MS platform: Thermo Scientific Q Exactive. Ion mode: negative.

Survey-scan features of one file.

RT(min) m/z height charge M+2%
6.29 114.920 3.2e4 - -
6.30 145.971 3.4e4 - -
6.30 139.015 3.3e4 - -
6.31 124.984 1.4e5 - -
6.31 213.150 5.5e4 - -
6.31 182.893 4.3e4 - -
6.31 152.035 4.1e4 - -
6.31 163.882 3.7e4 - -
6.32 137.036 8.1e4 - -
6.32 168.013 6.3e4 - -
6.32 167.066 3.5e4 - -
6.32 122.976 3.1e4 - -
6.33 159.887 2.2e5 - -
6.33 142.925 4.0e4 - -
6.33 83.001 3.5e4 - -
6.34 94.972 6.4e4 - -
6.34 112.015 3.2e4 - -
6.35 135.971 8.4e4 - -
6.35 145.118 6.6e4 - -
6.35 164.984 6.0e4 - -
6.35 118.030 4.4e4 - -
6.35 144.066 3.7e4 - -
6.35 176.984 3.5e4 - -
6.35 200.023 3.2e4 - -
6.35 83.050 3.2e4 - -
6.35 154.942 3.1e4 - -
6.36 213.015 6.4e4 - -
6.37 127.051 3.7e5 1 -
6.37 123.858 1.2e5 - -
6.37 125.854 9.8e4 - -
6.38 72.009 8.4e4 - -
6.38 112.923 7.0e4 - -
6.38 122.025 5.2e4 - -
6.38 161.936 5.1e4 - -
6.38 125.036 4.1e4 - -
6.38 132.819 4.1e4 - -
6.38 216.900 3.1e4 - -
6.39 127.040 1.2e5 - -
6.39 120.038 8.2e4 - -
6.39 202.029 7.1e4 - -
6.39 297.243 4.5e4 - -
6.40 177.077 1.1e5 - -
6.40 249.047 6.2e4 - -
6.40 90.028 5.9e4 - -
6.40 256.996 5.4e4 - -
6.40 183.005 4.9e4 - -
6.40 153.031 3.6e4 - -
6.40 146.054 3.5e4 - -
6.40 201.983 3.5e4 - -
6.41 182.921 3.2e5 - -
6.41 234.976 1.7e5 - -
6.41 259.119 1.3e5 - -
6.41 116.035 1.1e5 - -
6.41 277.129 8.1e4 - -
6.41 165.040 6.4e4 - -
6.41 331.050 5.1e4 - -
6.41 135.030 4.8e4 - -
6.41 352.945 4.8e4 - -
6.41 271.888 4.0e4 - -
6.41 162.020 3.3e4 - -
6.41 248.973 3.2e4 - -
6.41 335.171 3.1e4 - -
6.42 139.897 1.8e5 - -
6.42 143.046 1.4e5 - -
6.42 220.996 8.5e4 - -
6.42 203.092 7.1e4 - -
6.42 167.044 5.8e4 - -
6.42 106.041 4.3e4 - -
6.42 191.020 3.9e4 - -
6.42 317.161 3.7e4 - -
6.42 122.061 3.6e4 - -
6.43 203.023 1.7e5 - -
6.43 179.919 8.7e4 - -
6.43 164.035 4.8e4 - -
6.43 235.974 4.6e4 - -
6.43 181.917 4.5e4 - -
6.43 314.946 4.2e4 - -
6.43 191.092 3.9e4 - -
6.44 105.955 2.7e5 - -
6.44 159.066 2.5e5 - -
6.44 136.862 2.3e5 - -
6.44 157.871 1.5e5 - -
6.44 102.020 6.5e4 - -
6.44 269.889 4.6e4 - -
6.44 121.072 3.2e4 - -
6.45 99.926 2.3e5 - -
6.45 202.026 1.5e5 - -
6.45 215.092 1.2e5 - -
6.45 184.919 1.2e5 - -
6.45 161.082 8.0e4 - -
6.45 141.895 7.8e4 - -
6.45 130.051 7.6e4 - -
6.45 122.025 5.8e4 - -
6.45 268.041 5.3e4 - -
6.45 149.046 5.3e4 - -
6.45 146.059 5.0e4 - -
6.45 158.082 4.6e4 - -
6.46 138.860 1.8e5 - -
6.46 123.946 1.5e5 - -
6.46 232.975 6.8e4 - -
6.46 243.124 5.7e4 - -
6.46 148.904 5.3e4 - -
6.46 104.069 4.6e4 - -
6.46 143.892 3.6e4 - -
6.46 126.020 3.5e4 - -
6.47 157.872 3.7e5 - -
6.47 174.992 2.3e5 - -
6.47 143.915 1.9e5 - -
6.47 92.975 1.5e5 - -
6.47 159.869 1.2e5 - -
6.47 125.945 1.1e5 - -
6.47 141.036 7.2e4 - -
6.47 141.894 5.7e4 - -
6.47 272.086 4.7e4 - -
6.47 273.134 4.6e4 - -
6.47 203.930 3.6e4 - -
6.48 224.803 2.9e5 - -
6.48 178.815 7.7e4 - -
6.48 286.974 6.6e4 - -
6.48 144.028 3.3e4 - -
6.49 134.816 3.7e4 - -
6.49 247.119 3.2e4 - -
6.50 176.817 6.5e4 - -
6.50 199.134 4.6e4 - -
6.50 269.212 4.4e4 - -
6.50 132.819 4.2e4 - -
6.51 189.013 2.5e5 - -
6.51 124.007 8.0e4 - -
6.51 152.986 6.8e4 - -
6.51 246.005 4.4e4 - -
6.52 226.801 1.3e5 - -
6.52 123.947 1.2e5 - -
6.52 137.905 8.7e4 - -
6.52 201.113 7.5e4 - -
6.52 122.025 4.5e4 - -
6.53 125.946 8.3e4 - -
6.53 181.014 5.3e4 - -
6.53 310.935 4.0e4 - -
6.54 231.060 4.6e4 - -
6.54 166.996 4.3e4 - -
6.55 245.845 1.6e5 - -
6.55 247.843 1.5e5 - -
6.55 236.879 1.4e5 - -
6.55 249.840 5.2e4 - -
6.55 154.942 4.8e4 - -
6.55 130.938 3.7e4 - -
6.56 238.877 1.4e5 - -
6.56 217.108 5.3e4 - -
6.56 240.876 3.3e4 - -
6.57 227.937 1.5e5 - -
6.57 202.072 6.1e4 - -
6.57 144.030 5.0e4 - -
6.58 204.971 1.2e5 - -
6.58 166.996 7.4e4 - -
6.58 128.940 6.0e4 - -
6.58 183.898 5.2e4 - -
6.58 188.018 3.6e4 - -
6.58 174.932 3.4e4 - -
6.59 94.030 7.3e4 - -
6.59 270.942 5.7e4 - -
6.59 248.999 4.5e4 - -
6.59 172.961 4.0e4 - -
6.59 100.040 3.5e4 - -
6.60 140.036 1.3e5 - -
6.60 123.857 9.3e4 - -
6.60 184.025 8.4e4 - -
6.60 130.931 8.0e4 - -
6.60 125.854 7.2e4 - -
6.60 105.019 4.0e4 - -
6.60 229.108 3.1e4 - -
6.61 145.070 1.2e5 - -
6.61 83.049 5.5e4 - -
6.62 96.046 8.2e4 - -
6.63 157.051 8.7e4 - -
6.63 106.041 6.4e4 - -
6.63 122.025 5.6e4 - -
6.63 134.895 3.9e4 - -
6.63 208.020 3.4e4 - -
6.63 83.050 3.2e4 - -
6.64 83.001 5.9e4 - -
6.66 201.077 8.6e4 - -
6.66 125.097 3.5e4 - -
6.67 187.097 2.0e5 - -
6.69 86.025 9.6e4 - -
6.69 183.066 5.0e4 - -
6.69 159.939 4.1e4 - -
6.69 84.022 3.8e4 - -
6.70 143.035 5.2e4 - -
6.70 122.025 4.6e4 - -
6.71 166.023 3.3e4 - -
6.72 133.063 2.3e5 - -
6.72 348.087 7.2e4 - -
6.72 254.034 3.7e4 - -
6.72 236.988 3.3e4 - -
6.73 288.120 4.6e4 - -
6.74 145.990 4.1e4 - -
6.75 227.794 6.2e4 - -
6.75 398.120 5.9e4 - -
6.75 243.083 4.3e4 - -
6.76 136.024 8.7e4 - -
6.76 83.001 4.8e4 - -
6.76 135.030 4.4e4 - -
6.77 167.851 8.0e4 - -
6.77 219.087 6.9e4 - -
6.77 146.102 4.9e4 - -
6.78 187.061 9.7e4 - -
6.78 231.023 5.7e4 - -
6.78 189.077 5.5e4 - -
6.78 159.011 3.2e4 - -
6.79 123.859 1.3e5 - -
6.79 125.855 9.9e4 - -
6.79 164.984 3.4e4 - -
6.79 191.092 3.2e4 - -
6.79 299.202 3.2e4 - -
6.80 133.064 2.2e5 - -
6.80 123.947 1.5e5 - -
6.80 125.945 1.1e5 - -
6.82 205.072 1.2e5 - -
6.82 171.848 3.9e4 - -
6.83 132.965 1.7e5 - -
6.83 123.858 1.5e5 - -
6.83 125.854 1.1e5 - -
6.84 150.921 1.6e5 - -
6.84 169.850 1.2e5 - -
6.84 256.091 4.4e4 - -
6.84 103.025 3.3e4 - -
6.85 148.991 3.7e4 - -
6.86 214.833 3.3e5 - -
6.86 225.796 2.5e5 - -
6.86 216.830 1.1e5 - -
6.86 187.109 5.7e4 - -
6.87 124.899 5.0e4 - -
6.87 206.942 4.3e4 - -
6.88 173.082 9.5e4 - -
6.88 152.919 7.7e4 - -
6.90 273.053 1.3e5 - -
6.90 207.081 8.5e4 - -
6.90 83.050 3.3e4 - -
6.91 165.038 1.1e5 - -
6.91 217.072 5.1e4 - -
6.92 123.947 1.4e5 - -
6.93 228.799 4.3e4 - -
6.94 126.056 1.3e5 - -
6.95 186.104 1.7e5 - -
6.95 123.858 1.2e5 - -
6.95 125.855 9.4e4 - -
6.95 83.001 4.8e4 - -
6.97 152.002 1.3e5 - -
6.97 159.030 3.6e4 - -
6.98 141.070 3.7e5 - -
6.98 104.021 2.3e5 - -
6.99 119.976 1.3e5 - -
6.99 78.919 3.1e4 - -
7.01 122.976 3.8e4 - -
7.04 320.092 2.0e5 1 -
7.04 164.042 5.7e4 - -
7.06 140.964 3.6e5 - -
7.08 347.103 2.4e5 - -
7.08 141.071 1.6e5 - -
7.08 144.067 1.4e5 - -
7.08 170.046 6.5e4 - -
7.08 318.034 3.8e4 - -
7.09 296.052 9.2e4 - -
7.16 193.035 2.4e5 - -
7.16 281.249 4.3e4 - -
7.17 341.109 2.3e5 - -
7.17 402.133 1.4e5 - -
7.17 404.105 5.3e4 - -
7.17 182.922 4.8e4 - -
7.17 483.133 4.3e4 - -
7.18 242.052 4.2e4 - -
7.19 99.009 1.7e5 - -
7.22 212.093 9.7e4 - -
7.23 166.014 3.5e5 - -
7.23 129.019 3.0e5 - -
7.24 122.025 1.8e5 - -
7.25 83.050 3.9e4 - -
7.27 784.149 3.7e4 - -
7.28 93.035 6.8e4 - -
7.29 182.922 4.1e4 - -
7.30 105.961 4.6e4 - -
7.34 141.070 3.2e5 - -
7.34 182.922 3.4e4 - -
7.35 290.023 6.1e4 - -
7.37 110.036 3.1e4 - -
7.39 227.794 3.9e4 - -
7.40 134.866 2.7e5 - -
7.40 132.965 1.3e5 - -
7.40 355.995 3.3e4 - -
7.41 273.992 3.2e4 - -
7.42 125.945 9.7e4 - -
7.42 332.034 5.9e4 - -
7.42 413.124 5.3e4 - -
7.42 206.058 4.0e4 - -
7.45 145.989 1.9e5 - -
7.45 123.858 1.2e5 - -
7.45 125.855 9.7e4 - -
7.45 497.093 7.4e4 - -
7.46 250.031 2.9e5 1 -
7.46 122.025 1.3e5 - -
7.46 182.009 5.5e4 - -
7.46 301.166 3.4e4 - -
7.47 228.049 2.6e5 - -
7.47 133.031 3.2e4 - -
7.48 266.005 3.4e4 - -
7.49 231.023 2.4e5 - -
7.49 315.081 1.6e5 1 -
7.49 337.063 1.1e5 1 -
7.49 288.120 1.1e5 - -
7.49 244.014 3.5e4 - -
7.49 100.040 3.2e4 - -
7.50 359.045 9.2e4 - -
7.50 519.075 5.4e4 - -
7.50 144.030 4.5e4 - -
7.50 475.111 4.2e4 - -
7.50 248.973 3.1e4 - -
7.51 136.024 1.1e5 - -
7.51 129.039 1.1e5 - -
7.53 291.145 5.0e4 - -
7.53 289.129 4.3e4 - -
7.53 430.390 3.2e4 - -
7.54 140.963 3.1e5 - -
7.54 133.063 2.9e5 - -
7.54 146.102 1.2e5 - -
7.55 98.056 6.4e4 - -
7.57 304.115 3.9e4 - -
7.58 97.994 5.3e4 - -
7.58 83.001 4.6e4 - -
7.59 221.067 6.4e4 - -
7.59 635.142 5.4e4 - -
7.59 116.007 1.3e5 - -
7.60 71.014 3.0e5 - -
7.60 272.089 1.7e5 1 -
7.60 321.087 1.2e5 - -
7.60 279.035 9.6e4 - -
7.60 159.011 9.4e4 - -
7.60 304.061 7.5e4 - -
7.60 217.992 5.5e4 - -
7.60 403.556 4.2e4 - -
7.60 353.149 4.2e4 - -
7.60 335.171 3.1e4 - -
7.61 141.071 3.7e5 - -
7.61 410.062 8.6e4 - -
7.61 307.076 6.4e4 - -
7.61 413.170 5.9e4 - -
7.61 141.055 4.7e4 - -
7.61 657.124 4.4e4 - -
7.61 111.947 4.3e4 - -
7.61 679.106 3.8e4 - -
7.61 613.160 3.6e4 - -
7.61 278.039 3.1e4 - -
7.62 72.993 1.7e5 - -
7.63 136.024 2.5e5 1 -
7.64 350.040 1.6e5 - -
7.64 236.988 1.1e5 - -
7.64 307.073 6.8e4 - -
7.64 156.998 6.8e4 - -
7.64 372.022 6.1e4 - -
7.64 344.032 4.9e4 - -
7.64 261.134 3.5e4 - -
7.64 330.054 3.4e4 - -
7.65 100.004 7.8e4 - -
7.66 140.963 3.7e5 - -
7.66 122.025 8.2e4 - -
7.66 114.964 4.1e4 - -
7.67 95.952 9.9e4 - -
7.67 132.999 3.2e4 - -
7.68 132.868 2.4e5 - -
7.68 79.957 1.2e5 - -
7.68 306.041 4.3e4 - -
7.68 181.135 4.1e4 - -
7.68 125.950 3.4e4 - -
7.69 88.040 1.5e5 - -
7.69 123.858 7.9e4 - -
7.69 125.855 6.0e4 - -
7.69 133.033 5.9e4 - -
7.69 305.907 5.5e4 - -
7.69 83.001 4.3e4 - -
7.70 432.043 6.3e4 - -
7.70 224.068 3.1e4 - -
7.72 141.070 3.4e5 1 -
7.72 132.868 2.8e5 - -
7.76 132.868 3.6e5 - -
7.77 133.064 2.1e5 - -
7.79 122.025 7.3e4 - -
7.79 247.971 5.4e4 - -
7.81 140.963 3.4e5 - -
7.81 236.015 4.4e4 - -
7.84 141.071 3.6e5 - -
7.86 149.061 3.3e4 - -
7.92 141.070 3.5e5 - -
7.92 142.051 5.2e4 - -
7.93 182.044 4.7e4 - -
7.94 140.963 3.4e5 - -
7.94 328.984 5.1e4 - -
7.96 112.041 1.1e5 - -
7.98 122.033 1.9e5 - -
8.01 123.858 9.8e4 - -
8.02 125.946 6.9e4 - -
8.02 394.135 3.5e4 - -
